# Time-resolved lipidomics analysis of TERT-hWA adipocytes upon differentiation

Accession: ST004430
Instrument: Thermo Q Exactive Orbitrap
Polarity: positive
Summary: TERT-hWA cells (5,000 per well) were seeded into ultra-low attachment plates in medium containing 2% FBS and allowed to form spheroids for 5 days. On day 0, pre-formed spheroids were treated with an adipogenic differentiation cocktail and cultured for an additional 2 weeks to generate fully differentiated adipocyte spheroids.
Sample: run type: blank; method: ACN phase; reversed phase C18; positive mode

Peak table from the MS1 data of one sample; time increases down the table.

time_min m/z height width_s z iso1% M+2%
21.13 635.8803 5.5e4 324 - - -
21.13 601.4724 4.6e4 35 - - -
21.13 672.5267 4.3e4 66 - - -
21.18 276.1810 5.1e4 93 - - -
21.18 327.3819 4.9e4 106 - - -
21.18 322.2954 4.5e4 24 - - -
21.18 287.9619 4.4e4 77 - - -
21.22 810.7530 6.6e4 67 - - -
21.22 693.8364 5.1e4 27 - - -
21.22 349.2371 4.6e4 51 - - -
21.27 820.7791 7.2e4 626 - - -
21.27 301.1634 4.4e4 32 - - -
21.27 560.4234 4.0e4 29 - - -
21.31 334.2228 4.3e4 32 - - -
21.31 610.6257 4.1e4 40 - - -
21.35 288.2255 5.4e4 45 - - -
21.35 429.3195 5.3e4 341 - - -
21.35 427.2463 5.0e4 19 - - -
21.35 357.2040 5.0e4 59 - - -
21.35 307.3043 4.3e4 21 - - -
21.40 641.8388 1.0e5 980 - - -
21.40 906.8271 9.1e4 890 - - -
21.40 300.1138 5.1e4 274 - - -
21.40 585.4775 4.4e4 19 - - -
21.44 651.8677 1.1e5 835 - - -
21.44 269.0746 7.0e4 977 - - -
21.44 830.8088 6.1e4 747 - - -
21.44 321.2055 5.3e4 61 - - -
21.49 616.8166 1.0e5 1277 - - -
21.49 378.9009 8.7e4 1119 - - -
21.49 626.2127 5.7e4 586 - - -
21.49 407.2797 4.8e4 59 - - -
21.49 321.2405 4.8e4 22 - - -
21.49 815.7109 4.6e4 32 - - -
21.49 341.2670 4.6e4 77 - - -
21.53 431.2382 5.3e4 146 - - -
21.53 464.2933 5.0e4 30 - - -
21.53 253.1050 4.8e4 22 - - -
21.58 274.1715 6.2e4 442 - - -
21.58 489.8768 5.8e4 29 - - -
21.58 326.2543 5.6e4 162 - - -
21.58 263.0819 5.4e4 215 - - -
21.58 258.2069 4.6e4 69 - - -
21.62 454.2936 8.8e4 1295 - - -
21.62 702.5373 5.6e4 621 - - -
21.62 674.7752 5.1e4 117 - - -
21.62 381.3413 4.7e4 51 - - -
21.67 897.7318 7.4e4 16 - - -
21.67 252.2173 4.3e4 22 - - -
21.71 402.3584 5.2e4 221 - - -
21.71 369.2979 4.6e4 19 - - -
21.71 289.1414 4.5e4 21 - - -
21.71 322.2958 4.4e4 16 - - -
21.76 346.0320 4.8e4 40 - - -
21.76 315.1499 4.7e4 21 - - -
21.76 350.2179 4.5e4 13 - - -
21.76 276.1447 4.5e4 37 - - -
21.76 300.2537 4.3e4 13 - - -
21.76 888.7666 4.3e4 19 - - -
21.80 606.7879 5.7e4 184 - - -
21.80 845.8001 4.9e4 101 - - -
21.80 439.2314 3.8e4 21 - - -
21.85 310.9133 6.6e4 671 - - -
21.85 268.1547 5.0e4 32 - - -
21.85 344.0351 4.9e4 99 - - -
21.89 504.3611 5.0e4 19 - - -
21.89 348.2022 4.9e4 99 - - -
21.89 273.1391 4.7e4 30 - - -
21.98 682.8071 1.4e5 1258 - - -
22.02 524.3963 4.0e4 24 - - -
22.07 548.8292 1.3e5 971 - - -
22.07 289.1777 4.9e4 56 - - -
22.07 427.2463 4.5e4 27 - - -
22.11 824.7696 7.8e4 16 - - -
22.11 555.1775 5.1e4 149 - - -
22.11 298.2459 5.1e4 21 - - -
22.11 374.3271 5.0e4 48 - - -
22.11 699.7976 4.3e4 40 - - -
22.16 352.1032 6.7e4 871 - - -
22.16 364.9311 5.1e4 19 - - -
22.16 392.2288 4.8e4 45 - - -
22.16 367.2104 4.7e4 24 - - -
22.20 719.8549 8.7e4 675 - - -
22.20 328.2485 4.3e4 27 - - -
22.24 499.9056 8.8e4 934 - - -
22.38 330.9004 4.5e4 24 - - -
22.42 407.2796 4.8e4 45 - - -
22.42 349.2371 4.1e4 27 - - -
22.46 462.1473 6.5e4 175 - - -
22.46 316.2122 5.1e4 80 - - -
22.46 427.2463 4.7e4 21 - - -
22.46 367.2102 4.1e4 19 - - -
22.51 563.8224 5.4e4 534 - - -
22.51 353.1941 4.9e4 50 - - -
22.51 355.1733 4.8e4 98 - - -
22.51 400.9029 4.1e4 24 - - -
22.55 750.7946 1.1e5 1178 - - -
22.55 304.2125 4.6e4 80 - - -
22.55 295.9427 4.1e4 13 - - -
22.55 568.3250 3.9e4 24 - - -
22.60 286.1654 4.2e4 32 - - -
22.64 441.2108 4.1e4 34 - - -
22.64 384.3476 3.9e4 21 - - -
22.69 556.9443 5.7e4 173 - - -
22.69 289.1775 4.5e4 32 - - -
22.69 359.8593 4.4e4 24 - - -
22.69 688.5218 4.4e4 72 - - -
22.73 905.8363 5.3e4 24 - - -
22.73 628.1941 5.2e4 56 - - -
22.73 301.1636 4.9e4 77 - - -
22.73 262.0507 4.8e4 19 - - -
22.73 409.2720 4.1e4 13 - - -
22.77 295.1898 5.0e4 85 - - -
22.82 701.4093 4.6e4 21 - - -
22.82 833.2424 4.4e4 19 - - -
22.86 904.8337 8.7e4 35 - - -
22.86 909.7893 6.8e4 35 1 68 -
22.86 365.1939 4.2e4 29 - - -
22.91 439.8724 6.2e4 133 - - -
22.95 329.2304 6.1e4 90 - - -
22.95 375.2145 5.1e4 50 - - -
22.95 318.1185 4.0e4 21 - - -
23.04 693.8369 5.2e4 35 - - -
23.08 820.7798 6.0e4 24 - - -
23.08 309.2838 5.7e4 96 - - -
23.08 601.4723 4.9e4 58 - - -
23.08 300.1811 4.7e4 74 - - -
23.08 421.8890 4.6e4 50 - - -
23.08 408.2307 4.5e4 16 - - -
23.08 336.2384 4.4e4 24 - - -
23.13 289.1415 4.4e4 19 - - -
23.17 349.2370 4.9e4 45 - - -
23.17 322.2956 4.4e4 53 - - -
23.22 305.2454 8.0e4 763 - - -
23.22 514.8764 6.0e4 1035 - - -
23.26 295.9428 5.5e4 72 - - -
23.26 830.8091 5.0e4 40 - - -
23.26 408.3328 4.1e4 19 - - -
23.35 279.1939 5.2e4 50 - - -
23.35 367.2102 4.7e4 74 - - -
23.35 344.0352 4.5e4 19 - - -
23.35 307.1520 4.3e4 37 - - -
23.39 538.1463 5.6e4 125 - - -
23.39 613.1841 5.3e4 106 - - -
23.39 665.4617 5.1e4 45 - - -
23.39 328.2486 4.9e4 61 - - -
23.39 329.2110 4.1e4 21 - - -
23.44 257.2115 4.7e4 29 - - -
23.48 298.2459 5.9e4 45 - - -
23.48 427.2463 5.3e4 111 - - -
23.48 381.3413 5.2e4 164 - - -
23.53 281.2109 4.4e4 34 - - -
23.57 702.5373 6.2e4 194 - - -
23.61 369.2976 5.2e4 53 - - -
23.61 672.7787 4.2e4 45 - - -
23.66 536.8036 6.3e4 1458 - - -
23.66 820.7795 5.1e4 13 - - -
23.66 346.0320 5.0e4 16 - - -
23.66 439.8724 4.8e4 16 - - -
23.66 267.2321 4.7e4 58 - - -
23.66 341.2670 4.7e4 66 - - -
23.70 310.2006 6.6e4 274 - - -
23.70 371.1016 5.2e4 37 - - -
23.70 560.4240 4.7e4 50 - - -
23.70 374.3271 4.1e4 21 - - -
23.75 431.9180 1.2e5 993 - - -
23.75 316.2122 5.4e4 90 - - -
23.75 353.1942 5.2e4 69 - - -
23.75 280.1757 4.4e4 26 - - -
23.75 268.1547 4.4e4 24 - - -
23.79 263.0819 5.2e4 66 - - -
23.79 524.3959 4.8e4 24 - - -
23.79 322.2231 4.7e4 13 - - -
23.84 429.3195 5.5e4 175 - - -
23.84 638.6570 4.6e4 69 - - -
23.84 845.8010 4.4e4 34 - - -
23.84 457.3505 4.4e4 29 - - -
23.88 626.2122 5.3e4 26 - - -
23.88 833.2424 4.6e4 34 - - -
23.92 563.3708 5.1e4 119 - - -
23.97 371.8852 4.1e4 24 - - -
24.01 463.1315 5.4e4 117 - - -
24.01 336.2383 5.1e4 29 - - -
24.06 274.1715 7.1e4 199 - - -
24.06 375.2142 5.8e4 53 - - -
24.06 456.2304 5.4e4 24 - - -
24.06 300.1810 5.2e4 106 - - -
24.06 594.6022 4.9e4 32 - - -
24.06 291.1568 4.8e4 135 - - -
24.06 349.2371 4.6e4 19 - - -
24.06 289.1414 4.2e4 34 - - -
24.10 488.9564 7.6e4 611 - - -
24.10 352.2339 6.1e4 48 - - -
24.10 252.0507 5.1e4 48 - - -
24.10 326.2545 5.1e4 29 - - -
24.10 464.2935 5.1e4 85 - - -
24.14 330.2641 4.3e4 21 - - -
24.14 625.8501 4.3e4 16 - - -
24.14 635.8803 4.1e4 16 - - -
24.19 357.2039 5.7e4 141 - - -
24.23 310.9134 6.8e4 117 - - -
24.23 321.2406 5.6e4 69 - - -
24.23 289.1775 5.3e4 56 - - -
24.23 322.2956 4.6e4 40 - - -
24.28 309.2840 5.5e4 90 - - -
24.28 514.8763 5.3e4 24 - - -
24.28 348.2023 5.1e4 56 - - -
24.28 680.8677 4.7e4 35 - - -
24.32 601.4724 4.9e4 16 - - -
24.37 830.8086 5.6e4 42 - - -
24.37 271.2272 5.4e4 178 - - -
24.37 377.2692 5.1e4 98 - - -
24.37 688.2019 4.8e4 37 - - -
24.37 268.1992 4.3e4 32 - - -
24.37 405.2642 4.1e4 13 - - -
24.41 478.9277 5.2e4 56 - - -
24.41 339.1785 4.6e4 24 - - -
24.41 631.8100 4.6e4 21 - - -
24.45 268.2123 1.1e5 1057 - - -
24.45 538.1466 5.2e4 21 - - -
24.50 555.4666 4.3e4 21 - - -
24.54 441.2108 5.4e4 74 - - -
24.54 563.3710 5.4e4 50 - - -
24.54 332.9159 4.7e4 88 - - -
24.54 286.1653 4.6e4 82 - - -
24.59 311.2948 4.7e4 24 - - -
24.59 387.1361 4.4e4 50 - - -
24.59 954.7570 4.4e4 13 - - -
24.63 267.2321 5.3e4 24 - - -
24.68 353.1941 4.9e4 16 - - -
24.68 257.1749 4.4e4 29 - - -
24.72 300.1138 6.0e4 135 - - -
24.72 300.2171 5.9e4 162 - - -
24.72 628.1941 5.2e4 143 - - -
24.72 400.2976 4.7e4 27 - - -
24.72 355.1734 4.6e4 45 - - -
24.76 538.8006 6.3e4 507 - - -
24.76 556.9443 6.1e4 130 - - -
24.76 375.2144 5.4e4 21 - - -
24.76 555.1772 5.3e4 95 - - -
24.76 263.1634 4.6e4 29 - - -
24.76 297.2057 4.5e4 29 - - -
24.76 362.2278 4.4e4 29 - - -
24.81 392.2289 5.1e4 85 - - -
24.81 286.2745 4.1e4 24 - - -
24.85 606.7880 4.9e4 109 - - -
24.85 289.1413 4.6e4 13 - - -
24.90 272.2588 4.9e4 85 - - -
24.90 291.1940 4.7e4 40 - - -
24.90 307.3042 4.2e4 37 - - -
24.94 439.8724 5.4e4 74 - - -
24.94 295.9427 4.8e4 66 - - -
24.99 303.9853 5.9e4 13 - - -
24.99 585.4774 4.2e4 19 - - -
24.99 546.9151 4.0e4 24 - - -
25.03 560.4238 4.9e4 32 - - -
25.07 626.2127 6.2e4 411 - - -
25.07 507.8603 5.0e4 40 - - -
25.07 974.8153 4.6e4 42 - - -
25.12 319.2847 5.4e4 199 - - -
25.12 301.9884 4.9e4 16 - - -
25.16 367.2102 5.5e4 34 - - -
25.16 334.3318 5.4e4 48 - - -
25.16 349.2372 5.3e4 56 - - -
25.16 257.1748 4.7e4 21 - - -
25.21 468.8157 7.3e4 1167 - - -
25.21 334.2952 4.6e4 13 - - -
25.25 351.1783 7.0e4 518 - - -
25.25 322.2957 5.1e4 27 - - -
25.25 381.3413 4.9e4 37 - - -
25.29 353.2302 5.1e4 34 - - -
25.29 339.1783 5.0e4 61 - - -
25.34 307.1520 4.6e4 11 - - -
25.34 344.2067 4.4e4 29 - - -
25.38 604.7908 6.2e4 547 - - -
25.43 886.7678 5.7e4 77 - - -
25.43 674.7755 4.8e4 19 - - -
25.47 670.8376 5.8e4 13 - - -
25.47 336.2384 4.4e4 21 - - -
25.52 328.2484 5.1e4 87 - - -
25.52 594.6023 4.5e4 32 - - -
25.56 329.2304 5.8e4 48 - - -
25.56 613.1841 5.4e4 85 - - -
25.56 374.3269 5.2e4 77 - - -
25.56 421.8891 5.1e4 114 - - -
25.60 513.3719 8.8e4 786 - - -
25.65 348.2021 5.6e4 16 - - -
25.65 659.5140 4.8e4 32 - - -
25.65 646.4603 4.6e4 34 - - -
25.65 631.8098 4.3e4 34 - - -
25.69 371.1014 7.1e4 40 - - -
25.69 588.5531 6.0e4 143 - - -
25.69 297.2792 5.5e4 61 - - -
25.69 322.2955 4.9e4 40 - - -
25.69 555.4663 4.9e4 19 - - -
25.69 286.2743 4.3e4 19 - - -
25.69 334.2953 4.2e4 13 - - -
25.74 427.2309 4.2e4 21 - - -
25.78 441.2107 6.1e4 103 - - -
25.78 495.8345 6.1e4 435 - - -
25.82 462.1472 8.1e4 172 - - -
25.82 353.1940 7.6e4 138 - - -
25.82 478.9276 5.3e4 34 - - -
25.87 309.2838 5.9e4 109 - - -
25.87 303.9853 5.2e4 61 - - -
25.87 286.1652 5.1e4 34 - - -
25.87 429.8440 3.9e4 16 - - -
25.91 384.3476 5.1e4 13 - - -
25.96 638.6571 5.7e4 42 - - -
25.96 359.8593 5.5e4 82 - - -
25.96 305.1723 4.9e4 19 - - -
25.96 405.2642 4.8e4 34 - - -
25.96 301.9885 4.6e4 37 - - -
25.96 253.1208 4.2e4 24 - - -
26.00 672.5265 5.7e4 265 - - -
26.00 498.4007 5.0e4 24 - - -
26.00 261.1313 4.9e4 40 - - -
26.00 258.2069 4.8e4 53 - - -
26.04 297.2055 4.6e4 21 - - -
26.04 439.8726 4.4e4 16 - - -
26.09 283.1756 6.5e4 207 - - -
26.09 568.3253 4.6e4 24 - - -
26.22 276.2175 5.8e4 231 - - -
26.22 341.9303 5.3e4 64 - - -
26.22 322.2229 5.2e4 21 - - -
26.22 391.3113 4.3e4 29 - - -
26.27 344.0351 6.1e4 98 - - -
26.27 272.2225 6.0e4 469 - - -
26.27 555.4666 5.4e4 21 - - -
26.31 252.0507 5.4e4 119 - - -
26.31 279.1945 4.6e4 32 - - -
26.35 463.1315 5.7e4 87 - - -
26.35 357.9193 5.7e4 26 - - -
26.35 312.3629 5.5e4 45 - - -
26.35 524.3962 5.3e4 32 - - -
26.35 477.9061 4.5e4 19 - - -
26.40 541.4514 7.5e4 1009 - - -
26.40 355.1735 6.0e4 281 - - -
26.40 606.7881 6.0e4 42 - - -
26.40 402.3583 5.8e4 95 - - -
26.40 585.4776 5.0e4 40 - - -
26.40 631.8098 4.9e4 37 - - -
26.40 365.1937 4.6e4 27 - - -
26.44 680.8673 6.6e4 122 - - -
26.44 272.2588 5.9e4 32 - - -
26.49 422.3270 1.4e5 863 - - -
26.49 688.5216 5.8e4 80 - - -
26.49 604.7909 5.4e4 56 - - -
26.49 329.2109 5.3e4 32 - - -
26.53 355.2819 7.6e4 712 - - -
26.53 468.8735 5.3e4 34 - - -
26.53 284.3315 5.2e4 45 - - -
26.53 389.1124 4.8e4 19 - - -
26.53 300.1138 4.7e4 87 - - -
26.57 336.2385 5.2e4 27 - - -
26.62 470.8125 6.5e4 244 - - -
26.62 323.1824 5.1e4 42 - - -
26.66 307.1522 5.0e4 16 - - -
26.66 346.0321 5.0e4 95 - - -
26.75 257.1904 1.4e5 557 - - -
26.75 319.2846 6.9e4 257 - - -
26.75 304.2124 5.3e4 61 - - -
26.80 555.4665 5.9e4 79 - - -
26.80 672.5262 5.3e4 45 - - -
26.84 400.8282 8.9e4 932 - - -
26.84 286.2743 5.1e4 24 - - -
26.84 409.9182 4.9e4 42 - - -
26.88 362.2276 6.5e4 244 - - -
26.88 378.3215 6.1e4 27 - - -
26.88 371.1016 6.0e4 40 - - -
26.88 391.3114 5.9e4 199 - - -
26.88 298.2459 5.9e4 183 - - -
26.88 286.1653 5.6e4 90 - - -
26.88 646.4599 5.4e4 45 - - -
26.88 273.1391 5.1e4 172 - - -
26.88 560.4239 4.6e4 93 - - -
26.93 260.1498 1.1e5 698 - - -
26.93 538.1644 8.4e4 512 - - -
26.93 349.2374 5.8e4 191 - - -
26.93 833.2417 5.3e4 24 - - -
26.93 291.1569 5.1e4 58 - - -
26.93 278.1602 4.8e4 37 - - -
26.93 268.1993 4.7e4 27 - - -
26.97 313.2740 1.1e5 719 - - -
26.97 321.2058 7.7e4 629 - - -
26.97 670.8381 6.4e4 82 - - -
26.97 297.2058 5.5e4 40 - - -
26.97 279.1943 5.1e4 13 - - -
26.97 296.2073 4.5e4 34 - - -
27.02 276.2621 6.5e4 24 - - -
27.02 334.2953 6.1e4 95 - - -
27.02 329.2108 5.5e4 53 - - -
27.02 253.1206 5.4e4 21 - - -
27.06 260.1942 1.1e5 650 - - -
27.06 267.2688 5.6e4 32 - - -
27.06 384.3473 4.8e4 32 - - -
27.11 765.5788 1.1e5 597 - - -
27.11 341.1946 8.2e4 701 - - -
27.11 306.2428 7.2e4 379 - - -
27.11 456.2304 6.4e4 220 - - -
